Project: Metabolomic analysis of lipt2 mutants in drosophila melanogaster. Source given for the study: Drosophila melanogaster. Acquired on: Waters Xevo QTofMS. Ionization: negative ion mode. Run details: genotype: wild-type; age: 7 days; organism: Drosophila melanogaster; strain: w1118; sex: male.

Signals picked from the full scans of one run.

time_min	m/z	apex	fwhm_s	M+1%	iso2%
4.02	220.987	4.1e0	8	-	-
4.02	99.040	3.0e0	8	-	-
4.03	228.159	4.1e0	5	-	-
4.03	114.062	2.0e0	6	-	-
4.04	91.006	2.0e0	5	-	-
4.06	744.113	1.5e1	6	-	-
4.06	240.973	1.3e1	8	-	-
4.07	122.027	1.1e1	4	-	-
4.08	698.086	1.0e1	4	30	-
4.08	61.015	4.0e0	4	-	-
4.08	215.014	3.0e0	10	-	-
4.09	89.022	6.0e0	4	-	-
4.10	142.018	6.1e0	5	-	-
4.10	120.036	3.0e0	6	-	-
4.11	242.967	9.1e0	15	-	-
4.14	203.996	3.0e0	3	-	-
4.17	60.019	7.7e0	6	-	-
4.17	96.961	7.1e0	5	-	-
4.20	142.020	1.5e1	18	-	-
4.21	228.158	5.1e0	5	-	-
4.23	114.056	3.0e0	6	-	-
4.25	60.016	1.3e1	3	-	-
4.27	101.026	6.1e0	6	-	-
4.27	143.025	5.1e0	6	-	-
4.28	191.093	3.0e0	4	-	-
4.29	201.028	6.6e0	8	-	-
4.30	232.994	1.0e1	8	-	-
4.31	89.024	5.1e0	10	-	-
4.31	275.000	2.0e0	6	-	-
4.35	143.018	5.5e0	3	-	-
4.37	188.972	1.1e1	6	-	-
4.37	70.947	3.0e0	7	-	-
4.39	73.029	2.0e0	8	-	-
4.41	244.966	7.1e0	6	-	-
4.42	118.914	6.2e0	3	-	-
4.42	87.046	6.1e0	6	-	-
4.42	116.971	4.1e0	12	-	-
4.44	218.009	1.4e1	6	-	-
4.44	223.018	5.1e0	4	-	-
4.44	158.987	5.1e0	5	-	-
4.45	191.094	4.1e0	7	-	-
4.45	73.029	2.0e0	8	-	-
4.49	157.993	5.1e0	4	-	-
4.51	99.045	4.1e0	6	-	-
4.52	240.966	1.5e1	8	-	-
4.56	133.010	6.1e0	4	-	-
4.58	142.021	1.6e1	8	-	-
4.58	242.965	9.1e0	10	-	-
4.58	116.971	5.1e0	7	-	-
4.60	102.959	4.1e0	4	-	-
4.62	89.021	6.1e0	10	-	-
4.62	157.996	3.0e0	3	-	-
4.63	154.996	3.0e0	7	-	-
4.65	142.018	1.1e1	12	-	-
4.65	96.965	7.1e0	6	-	-
4.65	60.012	6.1e0	4	-	-
4.66	172.822	1.0e1	3	-	-
4.66	118.919	7.1e0	6	-	-
4.69	96.960	1.0e1	8	-	-
4.69	176.497	6.1e0	6	-	-
4.69	176.823	5.1e0	6	-	-
4.69	71.017	3.0e0	8	-	-
4.71	87.045	8.1e0	4	-	-
4.71	159.074	3.0e0	6	-	-
4.72	284.982	3.0e0	6	-	-
4.73	172.830	1.3e1	4	-	-
4.76	171.061	3.0e0	4	-	-
4.77	118.921	8.1e0	5	-	-
4.78	232.987	1.0e1	15	-	-
4.81	194.094	2.0e0	10	-	-
4.86	60.019	1.0e1	8	-	-
4.87	166.995	1.2e1	4	-	-
4.87	242.972	9.1e0	7	-	-
4.87	89.024	7.9e0	10	-	-
4.88	87.046	1.1e1	11	-	-
4.88	169.049	4.7e0	9	-	-
4.90	168.835	1.4e1	4	-	-
4.90	118.916	1.2e1	4	-	-
4.90	87.042	1.0e1	7	-	-
4.90	73.029	9.1e0	7	-	-
4.90	186.078	3.0e0	6	-	-
4.91	170.043	1.2e1	5	-	-
4.92	244.966	1.2e1	3	-	-
4.95	192.956	6.1e0	3	-	-
4.99	88.040	4.9e0	5	-	-
5.04	179.065	3.7e0	4	-	-
5.05	99.048	4.1e0	10	-	-
5.06	424.931	1.5e1	7	-	-
5.06	158.991	1.0e1	10	-	-
5.07	264.948	2.0e0	7	-	-
5.09	186.070	3.0e0	5	-	-
5.11	172.835	1.4e1	4	-	-
5.11	85.027	3.0e0	3	-	-
5.12	172.832	1.4e1	6	-	-
5.12	118.921	1.3e1	6	-	-
5.12	70.947	8.1e0	5	-	-
5.13	138.977	1.1e1	9	-	-
5.13	115.005	9.2e0	3	-	-
5.13	374.982	3.0e0	8	-	-
5.14	60.023	7.1e0	7	-	-
5.16	158.989	7.9e0	8	-	-
5.18	554.126	1.4e1	6	-	-
5.18	220.999	5.1e0	5	-	-
5.21	87.044	1.3e1	7	-	-
5.22	240.971	1.3e1	8	-	-
5.22	142.015	1.0e1	6	-	-
5.22	128.959	8.6e0	8	-	-
5.22	105.022	3.0e0	3	-	-
5.23	128.964	4.1e0	6	-	-
5.26	159.065	4.1e0	4	-	-
5.29	191.020	1.3e1	6	-	-
5.32	137.033	3.0e0	3	-	-
5.33	614.145	1.3e1	5	-	-
5.33	305.060	8.1e0	4	-	-
5.33	143.032	4.1e0	6	-	-
5.35	116.973	3.0e0	4	-	-
5.37	169.053	1.1e1	11	-	-
5.37	184.983	5.9e0	8	-	-
5.37	105.021	5.1e0	6	-	-
5.39	303.946	5.1e0	4	-	-
5.42	188.976	1.1e1	7	-	-
5.42	91.002	6.1e0	3	-	-
5.43	354.515	9.1e0	6	-	-
5.43	170.835	7.1e0	18	-	-
5.44	172.835	7.1e0	6	-	-
5.46	128.960	1.0e1	16	-	-
5.46	114.059	5.1e0	6	-	-
5.47	352.042	7.1e0	3	-	-
5.47	339.992	2.0e0	5	-	-
5.48	232.989	1.3e1	7	-	-
5.48	129.019	5.1e0	7	-	-
5.51	60.020	6.1e0	8	-	-
5.51	87.047	4.1e0	6	-	-
5.53	142.022	1.4e1	6	-	-
5.53	158.988	1.1e1	8	-	-
5.53	299.008	6.1e0	8	-	-
5.56	61.021	6.1e0	5	-	-
5.56	87.044	5.1e0	5	-	-
5.57	203.987	4.1e0	3	-	-
5.58	299.001	8.1e0	4	-	-
5.61	142.018	1.1e1	6	-	-
5.62	125.049	3.7e0	6	-	-
5.63	96.963	8.1e0	12	-	-
5.68	242.970	8.1e0	7	-	-
5.68	89.022	6.1e0	10	-	-
5.68	120.039	3.0e0	6	-	-
5.69	101.024	1.4e1	8	-	-
5.69	199.942	1.2e1	6	-	-
5.69	85.028	1.1e1	5	-	-
5.70	103.003	5.5e0	10	-	-
5.71	232.987	1.5e1	13	-	-
5.76	89.025	8.1e0	6	-	-
5.77	70.948	3.0e0	6	-	-
5.78	72.943	3.0e0	8	-	-
5.79	158.993	6.1e0	6	-	-
5.81	172.831	1.3e1	7	-	-
5.81	142.022	1.3e1	8	-	-
5.84	91.004	6.1e0	8	-	-
5.85	218.008	1.5e1	8	-	-
5.86	168.837	4.1e0	5	-	-
5.86	85.031	2.0e0	5	-	-
5.89	89.019	5.1e0	6	-	-
5.89	208.998	3.0e0	4	-	-
5.90	303.954	9.1e0	6	-	-
5.90	103.042	3.0e0	5	-	-
5.91	188.974	1.1e1	11	-	-
5.91	158.993	8.6e0	7	-	-
5.92	192.025	5.1e0	3	-	-
5.93	169.053	1.0e1	4	-	-
5.93	144.982	6.1e0	3	-	-
5.95	240.973	1.2e1	4	-	-
5.95	255.235	2.0e0	8	-	-
5.96	226.956	3.0e0	10	-	-
5.97	128.958	8.6e0	6	-	-
5.99	115.036	3.7e0	6	-	-
6.02	120.032	3.3e0	6	-	-
6.03	188.969	1.4e1	13	-	-
6.03	142.018	1.2e1	7	-	-
6.03	111.009	6.1e0	5	-	-
6.03	172.834	4.1e0	5	-	-
6.04	158.990	1.0e1	6	-	-
6.06	299.009	7.1e0	5	-	-
6.06	242.966	7.1e0	8	-	-
6.07	128.957	6.1e0	7	-	-
6.07	87.048	5.1e0	8	-	-
6.07	213.003	2.0e0	8	-	-
6.09	155.070	6.0e0	8	-	-
6.10	143.073	8.7e0	6	-	-
6.10	60.020	7.3e0	7	-	-
6.11	240.969	1.3e1	5	-	-
6.11	218.009	1.1e1	13	-	-
6.11	232.995	1.0e1	6	-	-
6.11	125.049	5.1e0	3	-	-
6.12	128.961	1.2e1	6	-	-
6.16	242.963	1.0e1	5	-	-
6.16	303.955	6.1e0	6	-	-
6.17	158.995	9.1e0	9	-	-
6.17	111.010	6.0e0	10	-	-
6.19	240.976	1.1e1	8	-	-
6.19	114.058	5.1e0	6	-	-
